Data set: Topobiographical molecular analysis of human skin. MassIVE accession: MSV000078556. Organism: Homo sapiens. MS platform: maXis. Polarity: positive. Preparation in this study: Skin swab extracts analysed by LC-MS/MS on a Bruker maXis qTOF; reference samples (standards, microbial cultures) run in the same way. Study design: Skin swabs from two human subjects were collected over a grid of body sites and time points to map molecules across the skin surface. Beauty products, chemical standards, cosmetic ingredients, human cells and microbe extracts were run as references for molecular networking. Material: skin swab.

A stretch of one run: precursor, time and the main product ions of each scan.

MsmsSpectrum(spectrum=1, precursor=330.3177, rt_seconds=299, MZ=np.array([105.0338, 109.1012, 149.0599, 150.0632, 177.9821, 211.2059, 264.2690, 276.2752, 277.2171, 294.2796, 295.2807, 296.2892, 312.2886, 313.2893]), rel_int=np.array([19, 6, 88, 8, 5, 6, 8, 10, 6, 100, 40, 9, 12, 5]))

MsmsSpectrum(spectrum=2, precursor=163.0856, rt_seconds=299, MZ=np.array([84.9597, 105.0337, 105.9331, 106.0313, 116.0496, 127.0057, 137.0978, 145.0151]), rel_int=np.array([9, 100, 12, 11, 11, 11, 9, 7]))

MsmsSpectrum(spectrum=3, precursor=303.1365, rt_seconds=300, MZ=np.array([113.0607, 125.0972, 138.1404, 160.9921, 164.0820, 181.0834, 209.1450, 218.1182, 221.0615, 233.1502, 264.1154, 275.1629, 301.1402, 301.1817]), rel_int=np.array([33, 41, 31, 35, 32, 33, 32, 36, 33, 33, 35, 36, 100, 56]))

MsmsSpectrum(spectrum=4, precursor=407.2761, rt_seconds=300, MZ=np.array([121.0403, 149.0233, 205.1275, 261.0773, 309.0390, 315.1346, 369.1914, 389.2434, 390.2520, 391.2523, 394.2074, 398.7204, 405.2223, 405.2587]), rel_int=np.array([24, 10, 10, 10, 10, 12, 10, 100, 11, 11, 10, 10, 19, 12]))

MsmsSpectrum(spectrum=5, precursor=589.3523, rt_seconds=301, MZ=np.array([213.1116, 227.1282, 337.1072, 383.2061, 384.2086, 397.2222, 401.2157, 402.2221, 415.2340, 416.2354, 553.2988, 554.3055, 571.3144, 572.3117]), rel_int=np.array([23, 73, 10, 33, 17, 31, 100, 23, 59, 13, 53, 23, 63, 23]))

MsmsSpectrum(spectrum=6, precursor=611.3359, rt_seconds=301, MZ=np.array([107.0883, 212.0939, 252.1629, 258.1557, 267.1583, 293.2162, 365.1417, 417.2592, 439.2217, 484.6622, 526.2143, 550.1465, 609.3127, 609.3712]), rel_int=np.array([46, 48, 68, 54, 84, 44, 52, 44, 56, 44, 44, 57, 100, 59]))

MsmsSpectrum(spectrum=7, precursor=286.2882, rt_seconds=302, MZ=np.array([128.0768, 191.0955, 209.1133, 229.2233, 238.2546, 239.2522, 248.0407, 250.2522, 251.2495, 252.2796, 264.1025, 268.2638, 269.2662, 284.2894]), rel_int=np.array([3, 3, 2, 3, 14, 5, 3, 10, 3, 3, 3, 100, 22, 2]))

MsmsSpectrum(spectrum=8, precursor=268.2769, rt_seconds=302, MZ=np.array([96.0926, 105.0317, 109.1028, 119.0848, 125.0928, 135.0772, 180.0917, 206.1111, 212.1025, 229.0186, 233.1805, 250.2531, 251.1997, 251.2670]), rel_int=np.array([68, 54, 57, 62, 54, 57, 59, 57, 76, 62, 57, 100, 76, 65]))

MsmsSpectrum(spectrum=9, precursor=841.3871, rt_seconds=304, MZ=np.array([91.0560, 129.1006, 141.0697, 159.1131, 167.0844, 179.0819, 197.1564, 221.1320, 228.1468, 367.7105, 481.2307, 541.2424, 542.2499, 601.2670]), rel_int=np.array([47, 47, 64, 92, 49, 55, 47, 66, 47, 51, 100, 81, 66, 57]))

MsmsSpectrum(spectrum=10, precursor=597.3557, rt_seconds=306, MZ=np.array([125.0971, 145.1127, 149.1327, 183.1166, 190.1347, 201.1573, 295.1905, 305.8541, 337.0983, 365.1270, 403.1870, 493.8220, 581.3356, 595.3423]), rel_int=np.array([54, 31, 31, 31, 33, 31, 42, 31, 33, 51, 33, 35, 36, 100]))

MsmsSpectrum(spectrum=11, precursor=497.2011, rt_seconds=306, MZ=np.array([115.1133, 120.0871, 129.0506, 133.0999, 149.0089, 209.1179, 215.0545, 261.1138, 271.2160, 277.2179, 289.1397, 295.1930, 393.2997, 471.2354]), rel_int=np.array([46, 46, 100, 69, 44, 48, 56, 65, 46, 44, 44, 60, 46, 50]))

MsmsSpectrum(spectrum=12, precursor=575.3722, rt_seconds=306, MZ=np.array([125.0957, 227.1283, 228.1303, 245.1389, 261.1100, 337.1030, 365.1332, 369.2275, 387.2375, 388.2369, 415.2311, 539.3209, 557.3315, 558.3369]), rel_int=np.array([21, 53, 17, 26, 17, 39, 32, 43, 100, 39, 56, 39, 57, 18]))

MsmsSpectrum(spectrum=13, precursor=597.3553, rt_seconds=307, MZ=np.array([107.0862, 121.0980, 123.0817, 189.1108, 249.1660, 281.1312, 339.7090, 351.2570, 363.2141, 365.1432, 410.9974, 441.6916, 516.3003, 595.3475]), rel_int=np.array([36, 39, 36, 34, 34, 42, 39, 34, 54, 46, 34, 34, 34, 100]))

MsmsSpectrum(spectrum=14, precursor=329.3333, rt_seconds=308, MZ=np.array([101.0608, 105.0333, 109.0622, 111.0802, 149.0163, 149.0603, 149.1321, 167.0984, 176.9968, 268.2637, 269.2665, 269.3074, 270.2697, 275.1596]), rel_int=np.array([5, 13, 4, 6, 5, 38, 4, 4, 5, 100, 41, 5, 6, 5]))

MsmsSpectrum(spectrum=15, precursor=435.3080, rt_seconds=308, MZ=np.array([108.0410, 121.0394, 149.1328, 245.1366, 249.1467, 261.1448, 264.1898, 273.1844, 351.7456, 392.1102, 416.3214, 417.2765, 433.2455, 433.3049]), rel_int=np.array([21, 21, 23, 23, 23, 29, 21, 21, 25, 23, 24, 100, 38, 23]))

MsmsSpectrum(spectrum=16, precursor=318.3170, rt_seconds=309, MZ=np.array([106.0396, 106.0887, 109.1038, 121.0981, 149.0612, 150.0642, 208.1256, 264.2642, 281.1998, 282.2801, 283.2816, 300.2902, 301.2939, 316.3214]), rel_int=np.array([11, 7, 6, 6, 7, 10, 7, 6, 6, 57, 17, 70, 36, 100]))

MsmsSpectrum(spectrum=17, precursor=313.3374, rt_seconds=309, MZ=np.array([95.0838, 105.0337, 106.0356, 149.0596, 185.1158, 191.1148, 229.0759, 257.1855, 268.2661, 269.2668, 277.1774, 277.2139, 294.2351, 294.2818]), rel_int=np.array([6, 22, 11, 100, 7, 7, 7, 8, 38, 9, 7, 17, 7, 22]))

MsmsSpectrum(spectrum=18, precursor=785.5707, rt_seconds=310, MZ=np.array([109.0989, 131.0845, 268.2634, 269.2662, 270.2701, 371.3275, 372.3297, 373.3282, 415.2123, 432.2283, 437.1869, 438.2032, 578.8123]), rel_int=np.array([3, 2, 100, 24, 5, 79, 34, 6, 3, 2, 2, 3, 2]))

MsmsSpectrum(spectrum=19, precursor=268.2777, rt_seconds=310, MZ=np.array([105.0702, 107.0471, 107.0856, 110.9808, 133.1022, 135.0822, 137.0978, 169.0505, 178.0602, 187.0658, 236.0891, 250.1273, 254.1004, 265.0985]), rel_int=np.array([25, 40, 29, 26, 27, 37, 26, 28, 30, 27, 100, 26, 45, 26]))

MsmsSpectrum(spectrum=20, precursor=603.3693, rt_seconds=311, MZ=np.array([97.1010, 107.0850, 125.0954, 227.1279, 245.1375, 397.2230, 398.2250, 415.2325, 416.2343, 549.3008, 567.3179, 568.3203, 585.3250, 586.3268]), rel_int=np.array([6, 9, 25, 58, 6, 60, 13, 100, 26, 8, 41, 17, 50, 24]))

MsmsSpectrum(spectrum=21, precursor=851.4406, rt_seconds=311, MZ=np.array([119.0890, 289.1245, 303.1178, 416.2263, 431.1377, 435.2850, 437.1944, 438.2004, 439.2068, 453.1747, 511.3467, 525.6028, 665.0699, 849.4720]), rel_int=np.array([4, 4, 8, 11, 4, 6, 100, 24, 15, 4, 6, 4, 5, 7]))

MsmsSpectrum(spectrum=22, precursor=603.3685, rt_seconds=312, MZ=np.array([97.1030, 125.0952, 227.1281, 228.1295, 365.1336, 366.1427, 397.2199, 398.2217, 415.2328, 416.2333, 549.3080, 567.3177, 585.3236, 586.3256]), rel_int=np.array([13, 20, 55, 29, 27, 12, 42, 18, 100, 12, 13, 35, 42, 12]))

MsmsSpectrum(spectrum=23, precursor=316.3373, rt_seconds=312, MZ=np.array([105.0337, 106.0878, 107.0533, 136.1217, 137.0977, 149.0602, 201.1659, 215.0925, 241.1780, 247.1990, 275.1826, 276.1365, 298.3211, 314.3267]), rel_int=np.array([26, 6, 6, 8, 7, 100, 6, 8, 7, 6, 6, 6, 7, 8]))

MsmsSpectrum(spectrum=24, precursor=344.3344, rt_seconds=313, MZ=np.array([105.0342, 135.1145, 163.0757, 164.0782, 225.2216, 226.2288, 278.2840, 288.2656, 290.2875, 306.2804, 308.2950, 309.2997, 326.3051, 327.3098]), rel_int=np.array([27, 4, 42, 5, 5, 4, 19, 4, 5, 4, 100, 23, 16, 5]))

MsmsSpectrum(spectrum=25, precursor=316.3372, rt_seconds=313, MZ=np.array([105.0329, 106.0354, 106.0860, 149.0588, 150.0652, 162.1014, 176.0589, 223.0641, 256.1755, 279.2276, 280.1286, 280.2351, 283.7407, 284.1495]), rel_int=np.array([35, 13, 9, 100, 11, 8, 9, 17, 8, 11, 8, 12, 10, 8]))

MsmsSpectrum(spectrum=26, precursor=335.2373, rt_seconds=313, MZ=np.array([121.1045, 144.1085, 149.0592, 150.0663, 206.0739, 209.0643, 214.1749, 231.1325, 233.1106, 286.1168, 297.2711, 315.2084, 317.2068, 333.1721]), rel_int=np.array([43, 45, 100, 72, 48, 45, 40, 38, 41, 41, 41, 38, 38, 43]))

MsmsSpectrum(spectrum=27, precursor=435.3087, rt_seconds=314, MZ=np.array([108.0884, 121.0392, 195.0986, 223.1473, 227.1846, 237.1103, 237.1623, 294.1768, 325.1696, 326.1419, 401.2332, 416.2012, 417.2768, 418.2758]), rel_int=np.array([42, 100, 43, 55, 43, 48, 42, 43, 43, 43, 57, 48, 95, 63]))

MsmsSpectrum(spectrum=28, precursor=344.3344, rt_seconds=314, MZ=np.array([105.0330, 106.0358, 163.0766, 164.0788, 165.0800, 225.2197, 242.2541, 263.2731, 264.1733, 278.2834, 306.2781, 308.2942, 309.2984, 326.3058]), rel_int=np.array([40, 5, 88, 20, 5, 12, 10, 5, 4, 13, 5, 100, 19, 15]))

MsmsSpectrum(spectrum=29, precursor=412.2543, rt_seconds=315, MZ=np.array([105.0337, 106.0358, 111.0446, 123.0420, 155.1058, 177.0913, 178.0945, 179.0924, 201.1113, 202.1179, 273.1689, 377.1970, 395.2060, 397.2177]), rel_int=np.array([20, 4, 8, 5, 4, 100, 21, 5, 11, 7, 11, 10, 5, 5]))

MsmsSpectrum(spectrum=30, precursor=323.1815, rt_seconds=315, MZ=np.array([91.0521, 128.0629, 135.0752, 176.0831, 179.1030, 180.0622, 241.1253, 260.1704, 262.2154, 282.2856, 301.0743, 304.0624, 321.1088, 321.2020]), rel_int=np.array([6, 5, 6, 9, 7, 6, 7, 6, 6, 6, 7, 6, 100, 33]))

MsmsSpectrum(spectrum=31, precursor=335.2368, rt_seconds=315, MZ=np.array([105.0331, 123.0816, 149.0587, 150.0669, 151.0617, 201.0022, 225.1176, 235.1121, 253.1454, 277.0688, 277.1151, 280.2483, 292.1716, 315.2047]), rel_int=np.array([47, 37, 89, 100, 35, 32, 32, 32, 29, 31, 29, 46, 31, 35]))

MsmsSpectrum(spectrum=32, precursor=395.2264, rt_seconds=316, MZ=np.array([105.0342, 123.0442, 129.0528, 177.0905, 178.0951, 201.1120, 202.1186, 220.1341, 273.1693, 274.1643, 347.1108, 377.1997, 377.2425, 393.2776]), rel_int=np.array([20, 6, 5, 100, 22, 14, 7, 5, 12, 5, 5, 8, 7, 7]))

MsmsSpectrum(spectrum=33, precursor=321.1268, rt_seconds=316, MZ=np.array([126.0641, 129.0732, 129.0890, 135.1192, 163.1130, 167.1034, 182.0956, 183.1220, 183.1758, 185.1427, 203.1078, 218.1210, 247.1646, 261.1060]), rel_int=np.array([65, 97, 65, 65, 81, 68, 71, 71, 77, 65, 68, 100, 71, 77]))

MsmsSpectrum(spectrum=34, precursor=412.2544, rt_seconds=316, MZ=np.array([117.0691, 119.0873, 123.0420, 129.0566, 177.0913, 178.0938, 216.0482, 273.1704, 313.3017, 335.2311, 373.2595, 377.1953, 407.1530, 410.2262]), rel_int=np.array([11, 49, 18, 16, 100, 17, 12, 38, 11, 12, 11, 24, 13, 14]))

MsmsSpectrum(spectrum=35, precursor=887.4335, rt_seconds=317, MZ=np.array([107.0533, 156.0682, 184.1296, 204.0837, 350.1114, 398.3352, 469.2393, 530.5649, 564.8536, 671.2886, 743.2923, 866.4196, 883.4297, 884.4423]), rel_int=np.array([69, 62, 50, 56, 52, 52, 62, 60, 60, 90, 60, 100, 63, 69]))

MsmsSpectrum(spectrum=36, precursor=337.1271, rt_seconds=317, MZ=np.array([105.0334, 111.0520, 154.1294, 172.0275, 191.1037, 236.0113, 281.1012, 289.1753, 294.2554, 296.1307, 310.7590, 317.1388, 335.1558, 335.2195]), rel_int=np.array([8, 6, 7, 7, 7, 7, 6, 6, 7, 6, 7, 8, 6, 100]))

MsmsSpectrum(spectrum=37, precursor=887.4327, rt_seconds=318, MZ=np.array([133.1068, 184.0756, 189.1326, 198.0927, 200.1351, 201.1292, 204.0042, 311.2078, 317.3229, 345.1762, 391.2246, 415.9376, 591.2431, 884.3634]), rel_int=np.array([65, 84, 65, 78, 62, 100, 62, 62, 62, 89, 65, 65, 70, 95]))

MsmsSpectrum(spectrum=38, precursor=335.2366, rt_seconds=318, MZ=np.array([100.0519, 105.0325, 149.0578, 150.0635, 150.9837, 157.1056, 196.1136, 215.1362, 262.1609, 277.1845, 284.1696, 332.3022, 333.2013, 333.3227]), rel_int=np.array([51, 81, 100, 91, 53, 63, 56, 53, 53, 53, 53, 67, 60, 53]))

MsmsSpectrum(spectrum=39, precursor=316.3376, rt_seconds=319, MZ=np.array([105.0333, 106.0864, 149.0606, 150.0622, 155.1035, 255.2304, 256.2398, 298.3126]), rel_int=np.array([14, 18, 100, 5, 8, 16, 6, 7]))

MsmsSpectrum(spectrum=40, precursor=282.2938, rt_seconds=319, MZ=np.array([91.0522, 109.1017, 189.0671, 231.0934, 235.1215, 242.0681, 243.1675, 246.9990, 247.2351, 252.2680, 264.2664, 265.2281, 265.2751, 279.1214]), rel_int=np.array([33, 32, 35, 36, 33, 39, 43, 32, 51, 100, 56, 32, 32, 31]))

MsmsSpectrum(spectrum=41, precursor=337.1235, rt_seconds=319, MZ=np.array([107.0554, 108.0761, 117.0670, 167.1060, 199.0930, 202.0919, 221.2004, 223.0850, 263.0373, 291.1193, 295.2487, 312.0924, 317.2281, 335.2203]), rel_int=np.array([16, 15, 15, 20, 16, 17, 23, 15, 15, 16, 15, 15, 15, 100]))

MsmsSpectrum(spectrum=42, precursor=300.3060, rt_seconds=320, MZ=np.array([95.0489, 105.0318, 211.2012, 252.2674, 253.2633, 257.2554, 259.1757, 262.1353, 264.2667, 281.2105, 282.2790, 283.2802, 284.2821, 285.2702]), rel_int=np.array([4, 4, 6, 17, 4, 8, 4, 5, 9, 5, 100, 28, 5, 5]))

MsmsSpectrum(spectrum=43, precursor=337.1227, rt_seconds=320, MZ=np.array([109.0996, 124.1229, 142.0751, 159.1232, 209.0472, 210.0949, 218.0037, 219.1383, 236.0951, 305.2079, 314.2035, 314.7888, 334.1801, 335.2210]), rel_int=np.array([10, 11, 12, 10, 10, 11, 12, 11, 12, 12, 10, 13, 12, 100]))

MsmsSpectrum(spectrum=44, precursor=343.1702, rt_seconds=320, MZ=np.array([105.0344, 106.0354, 109.1006, 145.0960, 155.1060, 163.0759, 164.0807, 188.1054, 209.1190, 209.1536, 289.1794, 307.1878, 325.1986, 326.2017]), rel_int=np.array([55, 10, 7, 6, 7, 100, 19, 7, 7, 7, 14, 8, 9, 9]))

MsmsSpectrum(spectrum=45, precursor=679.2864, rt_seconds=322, MZ=np.array([197.0895, 215.0693, 263.0728, 267.0218, 337.1049, 338.1090, 362.2448, 362.3283, 365.1345, 365.2338, 366.1412, 366.2938, 485.1350, 511.1768]), rel_int=np.array([5, 5, 6, 5, 60, 14, 6, 5, 100, 6, 19, 5, 5, 5]))

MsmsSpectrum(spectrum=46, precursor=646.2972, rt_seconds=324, MZ=np.array([105.0339, 149.0601, 150.0638, 315.1224, 316.1259, 332.1491, 332.3136, 337.1053]), rel_int=np.array([15, 62, 7, 22, 5, 4, 3, 100]))

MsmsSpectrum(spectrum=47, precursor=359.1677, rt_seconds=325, MZ=np.array([105.0338, 106.0364, 123.1170, 135.1122, 142.0751, 149.0597, 150.0626, 151.0652, 163.0757, 164.0800, 208.0594, 239.2305, 319.0998, 332.6516]), rel_int=np.array([53, 4, 2, 2, 3, 100, 8, 3, 63, 6, 2, 2, 2, 3]))

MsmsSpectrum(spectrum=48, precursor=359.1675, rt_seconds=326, MZ=np.array([93.0667, 105.0342, 106.0390, 140.8785, 149.0601, 149.1181, 163.0760, 164.0805, 165.0778, 177.1026, 191.1037, 191.1449, 192.1441, 348.1971]), rel_int=np.array([3, 25, 3, 3, 13, 3, 100, 9, 3, 4, 3, 3, 3, 3]))

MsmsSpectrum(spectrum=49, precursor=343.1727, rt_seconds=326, MZ=np.array([104.8472, 105.0336, 106.0382, 113.1317, 139.0719, 143.0912, 163.0763, 164.0794, 165.0818, 196.1387, 212.0822, 216.0558, 283.1517, 291.1971]), rel_int=np.array([5, 51, 9, 5, 5, 5, 100, 14, 6, 5, 4, 5, 6, 4]))

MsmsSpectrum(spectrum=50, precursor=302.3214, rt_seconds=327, MZ=np.array([95.0885, 101.0567, 113.0593, 129.1273, 145.0974, 205.1957, 216.0265, 240.2651, 254.2830, 261.1027, 266.2816, 267.2652, 284.2943, 285.2988]), rel_int=np.array([7, 7, 13, 7, 7, 8, 7, 10, 14, 9, 26, 7, 100, 28]))

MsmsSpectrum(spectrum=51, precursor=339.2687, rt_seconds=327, MZ=np.array([337.1044, 337.2328]), rel_int=np.array([100, 3]))

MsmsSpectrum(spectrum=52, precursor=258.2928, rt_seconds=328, MZ=np.array([105.0340, 106.0395, 109.0995, 125.0929, 142.0845, 153.0919, 163.0739, 164.0819, 197.0056, 221.1855, 225.1853, 236.1316, 240.2687, 256.3172]), rel_int=np.array([30, 19, 43, 18, 17, 18, 100, 22, 17, 17, 28, 19, 90, 29]))

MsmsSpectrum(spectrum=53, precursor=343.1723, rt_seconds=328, MZ=np.array([98.9750, 105.0342, 106.0354, 108.9915, 136.1217, 163.0759, 164.0789, 187.1174, 224.1077, 255.2330, 267.1711, 279.2409, 282.2800, 309.2188]), rel_int=np.array([6, 59, 8, 6, 7, 100, 23, 6, 6, 8, 7, 6, 7, 6]))

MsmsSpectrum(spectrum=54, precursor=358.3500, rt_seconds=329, MZ=np.array([95.0867, 105.0329, 121.0630, 123.1148, 163.0760, 164.0773, 221.1116, 239.2643, 282.2809, 321.2236, 322.3108, 323.3141, 340.3168, 356.2797]), rel_int=np.array([3, 14, 3, 2, 100, 7, 4, 3, 3, 2, 16, 6, 5, 3]))

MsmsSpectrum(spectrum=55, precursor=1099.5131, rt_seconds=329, MZ=np.array([119.0935, 141.0649, 188.1277, 219.1154, 249.1315, 679.3004, 680.2883, 680.3224, 739.3495, 859.3619, 979.4280, 1095.5116, 1096.5034, 1097.5046]), rel_int=np.array([55, 62, 46, 79, 48, 89, 61, 100, 89, 61, 84, 52, 48, 54]))

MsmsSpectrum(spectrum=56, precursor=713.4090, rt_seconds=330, MZ=np.array([109.0641, 209.0815, 298.1834, 306.1182, 321.8722, 337.1058, 365.1260, 381.1934, 441.2192, 581.3544, 679.4609, 710.4222, 710.8815, 711.3969]), rel_int=np.array([45, 49, 47, 49, 47, 100, 53, 64, 84, 55, 60, 56, 53, 64]))

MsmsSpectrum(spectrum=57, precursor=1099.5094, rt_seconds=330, MZ=np.array([129.0722, 219.1146, 221.1359, 287.1601, 417.2491, 477.2653, 478.2721, 537.2821, 619.2892, 800.3486, 860.3735, 919.3845, 980.4562, 1095.4982]), rel_int=np.array([47, 51, 60, 44, 54, 69, 50, 49, 100, 58, 57, 42, 54, 47]))

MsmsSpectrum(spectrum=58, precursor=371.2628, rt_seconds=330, MZ=np.array([93.0694, 111.1168, 115.0755, 127.1103, 153.0918, 171.1060, 189.1093, 207.1426, 217.1353, 227.1280, 231.0931, 244.0765, 247.0363, 263.1112]), rel_int=np.array([42, 40, 40, 90, 42, 68, 65, 39, 42, 100, 48, 45, 45, 40]))

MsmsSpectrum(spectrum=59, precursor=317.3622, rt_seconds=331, MZ=np.array([105.0341, 106.0350, 149.0596, 150.0634, 161.1357, 169.0390, 171.1003, 217.0943, 234.2015, 237.2081, 273.1248, 275.2021, 291.8964, 297.2979]), rel_int=np.array([42, 9, 100, 25, 6, 7, 6, 6, 6, 6, 7, 6, 6, 8]))

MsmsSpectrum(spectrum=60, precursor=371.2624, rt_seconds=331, MZ=np.array([109.1026, 119.0847, 125.0942, 149.0583, 171.1032, 189.1120, 195.1403, 205.9739, 227.1278, 235.1366, 289.2022, 311.1305, 369.2293, 369.2615]), rel_int=np.array([24, 27, 40, 43, 100, 44, 27, 24, 57, 24, 24, 48, 52, 28]))

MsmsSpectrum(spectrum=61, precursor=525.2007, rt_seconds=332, MZ=np.array([121.1068, 212.1749, 219.1471, 239.1845, 258.1269, 265.1893, 329.6559, 365.1411, 472.3515, 473.3667, 487.3441, 489.3528, 523.2332, 523.2977]), rel_int=np.array([51, 51, 53, 51, 53, 51, 61, 51, 69, 92, 65, 100, 59, 92]))

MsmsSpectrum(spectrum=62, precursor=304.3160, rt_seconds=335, MZ=np.array([91.0503, 123.1148, 136.9261, 141.0932, 151.0830, 155.9787, 165.0868, 187.0956, 199.1714, 205.1587, 212.2380, 284.0154, 285.1088, 285.1961]), rel_int=np.array([65, 29, 29, 29, 29, 30, 35, 30, 38, 29, 100, 46, 30, 33]))

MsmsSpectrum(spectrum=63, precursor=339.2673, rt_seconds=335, MZ=np.array([94.0821, 105.0284, 123.1192, 124.0785, 149.1351, 152.0972, 154.0775, 193.1064, 207.1398, 231.1990, 243.2294, 279.1974, 337.1042, 337.1949]), rel_int=np.array([4, 4, 4, 4, 4, 4, 4, 4, 4, 4, 5, 4, 100, 9]))

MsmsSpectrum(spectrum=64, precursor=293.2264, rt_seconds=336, MZ=np.array([95.0460, 95.0844, 133.1022, 149.0985, 151.1139, 153.0968, 155.1096, 177.1273, 187.0711, 223.1312, 224.1390, 259.2075, 275.2025, 277.2151]), rel_int=np.array([36, 39, 53, 44, 39, 28, 36, 35, 30, 100, 33, 30, 91, 49]))

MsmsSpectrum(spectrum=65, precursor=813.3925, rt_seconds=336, MZ=np.array([133.1014, 182.1117, 195.1186, 196.1191, 197.1312, 209.1333, 273.1545, 291.1836, 393.1994, 453.2374, 634.3087, 734.3682, 811.3393, 811.4429]), rel_int=np.array([82, 45, 73, 62, 57, 100, 45, 43, 53, 60, 48, 53, 50, 68]))

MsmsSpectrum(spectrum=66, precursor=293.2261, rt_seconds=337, MZ=np.array([107.0512, 127.1132, 133.1030, 139.1070, 151.1113, 152.1132, 177.1272, 181.1283, 233.1500, 247.1976, 275.2024, 276.1986, 277.2165, 291.2026]), rel_int=np.array([15, 17, 13, 18, 100, 21, 37, 14, 13, 13, 27, 18, 15, 13]))

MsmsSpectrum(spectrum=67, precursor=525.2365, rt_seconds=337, MZ=np.array([127.1124, 167.1059, 179.0791, 192.1164, 199.1689, 241.1409, 263.1758, 291.1123, 337.1230, 345.8672, 350.1995, 489.3521, 504.3129, 523.3234]), rel_int=np.array([37, 29, 28, 36, 100, 28, 32, 29, 32, 32, 29, 53, 31, 42]))

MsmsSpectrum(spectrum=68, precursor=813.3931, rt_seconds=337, MZ=np.array([106.9689, 121.0608, 121.1001, 129.0709, 145.1030, 159.0830, 184.1241, 196.1275, 265.1447, 304.1746, 323.2149, 421.2214, 497.2564, 635.8439]), rel_int=np.array([63, 54, 63, 54, 60, 60, 100, 63, 56, 58, 60, 58, 83, 60]))

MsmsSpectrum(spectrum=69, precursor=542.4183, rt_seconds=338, MZ=np.array([133.0852, 163.1104, 199.1693, 200.1723, 209.1189, 261.1187, 265.1686, 375.2632, 397.2514, 480.2857, 507.3571, 525.3652, 526.3598, 539.3081]), rel_int=np.array([13, 9, 100, 15, 6, 6, 8, 6, 7, 6, 7, 24, 7, 6]))

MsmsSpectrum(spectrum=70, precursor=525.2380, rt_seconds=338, MZ=np.array([95.0895, 105.0325, 119.0847, 121.1045, 199.1690, 209.1620, 217.1266, 291.2015, 422.2502, 464.2521, 472.3441, 475.3720, 489.3548, 523.2750]), rel_int=np.array([21, 21, 24, 43, 100, 21, 21, 21, 21, 23, 28, 22, 40, 21]))

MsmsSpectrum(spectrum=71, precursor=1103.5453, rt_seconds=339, MZ=np.array([102.0525, 106.0845, 174.0858, 233.1287, 295.1187, 319.1991, 583.3073, 813.7843, 904.0048, 1043.4779, 1099.4468, 1100.4636, 1101.4478, 1101.6152]), rel_int=np.array([33, 32, 38, 32, 33, 35, 38, 36, 33, 38, 51, 100, 50, 36]))

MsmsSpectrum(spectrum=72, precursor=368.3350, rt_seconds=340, MZ=np.array([93.0686, 135.1169, 148.1243, 149.1351, 213.0358, 222.1031, 259.2108, 268.2653, 307.2632, 308.2685, 309.2652, 365.1371, 366.1409, 366.1908]), rel_int=np.array([8, 7, 7, 11, 8, 8, 7, 9, 37, 15, 8, 10, 100, 9]))

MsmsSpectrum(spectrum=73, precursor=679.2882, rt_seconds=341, MZ=np.array([196.1081, 230.0728, 337.1039, 338.1033, 338.1606, 339.1060, 351.1227, 352.1290, 353.1376, 365.1344, 366.1392, 397.6649, 501.7935, 677.4279]), rel_int=np.array([5, 5, 73, 12, 6, 7, 29, 7, 8, 100, 30, 6, 5, 5]))

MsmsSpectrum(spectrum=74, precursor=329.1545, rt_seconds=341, MZ=np.array([105.0341, 109.1016, 117.0670, 119.0510, 149.0608, 150.0652, 155.1034, 163.0744, 249.2099, 267.2025, 285.2767, 293.2122, 295.2281, 296.2954]), rel_int=np.array([15, 6, 6, 15, 100, 7, 6, 29, 6, 6, 9, 6, 16, 9]))

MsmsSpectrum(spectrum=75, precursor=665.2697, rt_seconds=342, MZ=np.array([177.0973, 205.1360, 209.1018, 284.1027, 311.2360, 337.1036, 338.1066, 349.6678, 351.1189, 352.1228, 395.2437, 646.8561, 663.3329, 663.3896]), rel_int=np.array([8, 8, 8, 8, 8, 60, 15, 7, 100, 16, 9, 9, 10, 10]))

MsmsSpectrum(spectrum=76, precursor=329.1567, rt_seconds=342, MZ=np.array([105.0336, 119.0482, 120.0501, 120.9236, 137.9885, 149.0586, 157.1032, 163.0744, 237.0369, 242.1176, 253.2026, 287.2211, 301.1782, 314.1787]), rel_int=np.array([42, 22, 9, 8, 8, 100, 9, 50, 8, 9, 9, 10, 9, 9]))

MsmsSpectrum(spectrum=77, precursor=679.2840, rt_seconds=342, MZ=np.array([159.0530, 193.1210, 337.1063, 338.1063, 351.1198, 352.1244, 353.1255, 365.1365, 366.1418, 367.1422, 516.2462, 541.2476, 647.2556, 677.7589]), rel_int=np.array([8, 7, 74, 9, 77, 20, 11, 100, 16, 14, 7, 8, 7, 8]))

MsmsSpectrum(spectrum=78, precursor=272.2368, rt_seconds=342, MZ=np.array([90.0549, 91.0612, 95.0846, 99.0482, 109.1024, 113.1324, 123.1201, 167.1478, 183.1743, 184.1788, 199.0929, 239.1629, 254.2092, 261.2088]), rel_int=np.array([43, 10, 38, 12, 40, 10, 10, 14, 100, 29, 10, 9, 11, 9]))

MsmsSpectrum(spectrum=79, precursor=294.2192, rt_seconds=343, MZ=np.array([105.0040, 123.1192, 147.1170, 159.0504, 163.0774, 164.1481, 173.0434, 204.1490, 247.2021, 275.2009, 277.0756, 286.1269, 292.1927, 292.2261]), rel_int=np.array([73, 54, 73, 49, 51, 59, 56, 49, 100, 54, 54, 66, 59, 54]))

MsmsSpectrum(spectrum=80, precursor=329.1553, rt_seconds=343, MZ=np.array([105.0334, 119.0499, 139.0742, 149.0587, 150.0632, 159.0955, 163.0114, 163.0753, 164.0768, 233.8853, 259.1979, 286.1942, 289.1516, 316.6715]), rel_int=np.array([34, 40, 6, 100, 14, 6, 6, 76, 14, 6, 6, 6, 6, 6]))

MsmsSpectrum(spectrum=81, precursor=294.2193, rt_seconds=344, MZ=np.array([109.1005, 112.0332, 145.0599, 151.1443, 153.1238, 195.0977, 207.1397, 219.1753, 220.1753, 259.1530, 275.1985, 277.2164, 279.1111, 279.1444]), rel_int=np.array([31, 76, 31, 32, 32, 33, 33, 32, 31, 33, 40, 100, 35, 35]))

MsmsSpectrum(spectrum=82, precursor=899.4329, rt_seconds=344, MZ=np.array([149.0937, 169.0993, 175.1130, 187.0819, 209.1332, 222.1030, 236.1467, 317.1918, 419.2160, 599.2877, 624.2963, 628.3707, 631.3896, 745.4572]), rel_int=np.array([80, 82, 100, 69, 100, 69, 69, 77, 90, 69, 74, 77, 69, 69]))

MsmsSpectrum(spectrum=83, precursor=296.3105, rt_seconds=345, MZ=np.array([135.1219, 160.1254, 186.1558, 195.0431, 195.1781, 223.9499, 229.0786, 241.1347, 256.1214, 257.2477, 276.2058, 277.2176, 278.2278, 294.2037]), rel_int=np.array([37, 42, 38, 38, 48, 50, 37, 43, 43, 48, 42, 57, 38, 100]))

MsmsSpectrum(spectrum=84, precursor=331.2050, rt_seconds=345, MZ=np.array([83.8982, 105.0338, 149.0594, 150.0626, 183.1811, 251.2352, 266.8818, 278.0825, 285.0987, 294.2177, 295.2212, 313.2745, 314.2772, 324.0841]), rel_int=np.array([4, 26, 100, 12, 4, 3, 4, 5, 4, 4, 4, 9, 5, 4]))

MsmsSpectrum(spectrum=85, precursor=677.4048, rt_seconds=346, MZ=np.array([105.0346, 163.0749, 179.1032, 243.1086, 269.1489, 333.2030, 334.2127, 337.1038, 365.1360, 366.1392, 491.3121, 492.3344, 515.3079, 657.4240]), rel_int=np.array([8, 11, 7, 6, 8, 11, 10, 79, 100, 32, 8, 6, 13, 7]))

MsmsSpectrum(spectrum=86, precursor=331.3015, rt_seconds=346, MZ=np.array([95.0837, 105.0325, 105.0692, 144.8350, 149.0600, 151.0985, 151.1156, 243.0838, 276.1993, 277.1749, 303.1411, 308.0592, 329.1290, 329.1664]), rel_int=np.array([5, 21, 5, 6, 100, 7, 5, 5, 6, 6, 6, 5, 10, 9]))

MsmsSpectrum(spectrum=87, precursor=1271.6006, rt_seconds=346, MZ=np.array([497.1148, 589.3131, 649.3295, 791.3398, 971.4288, 1031.4425, 1091.4551, 1092.4612, 1151.4796, 1152.4918, 1153.4736, 1211.5096, 1212.5149, 1268.5825]), rel_int=np.array([34, 33, 48, 34, 44, 49, 56, 34, 92, 66, 34, 100, 43, 37]))

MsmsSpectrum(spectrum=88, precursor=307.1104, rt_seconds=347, MZ=np.array([105.0319, 109.1009, 125.0948, 153.0916, 163.0753, 165.0907, 171.1018, 193.1208, 245.1911, 263.2000, 273.1839, 289.2158, 291.1940, 292.1979]), rel_int=np.array([13, 7, 14, 19, 61, 26, 10, 8, 12, 14, 16, 7, 100, 17]))

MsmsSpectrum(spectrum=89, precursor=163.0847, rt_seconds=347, MZ=np.array([101.9361, 105.0336, 106.0383, 138.9992]), rel_int=np.array([3, 100, 6, 3]))

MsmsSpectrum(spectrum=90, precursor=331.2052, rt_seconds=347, MZ=np.array([105.0335, 107.0368, 115.0685, 149.0600, 150.0639, 151.0691, 163.0749, 171.1004, 173.0983, 199.9550, 226.0435, 245.1370, 289.1523, 307.1664]), rel_int=np.array([21, 3, 3, 100, 6, 4, 5, 3, 3, 3, 3, 4, 6, 4]))

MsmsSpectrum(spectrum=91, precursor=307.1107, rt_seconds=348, MZ=np.array([105.0335, 125.0926, 135.0789, 153.0935, 163.0759, 164.0800, 165.0920, 179.1056, 205.1615, 219.1336, 263.1983, 273.1818, 291.1934, 305.3025]), rel_int=np.array([8, 5, 6, 8, 100, 19, 9, 7, 7, 8, 5, 7, 35, 5]))
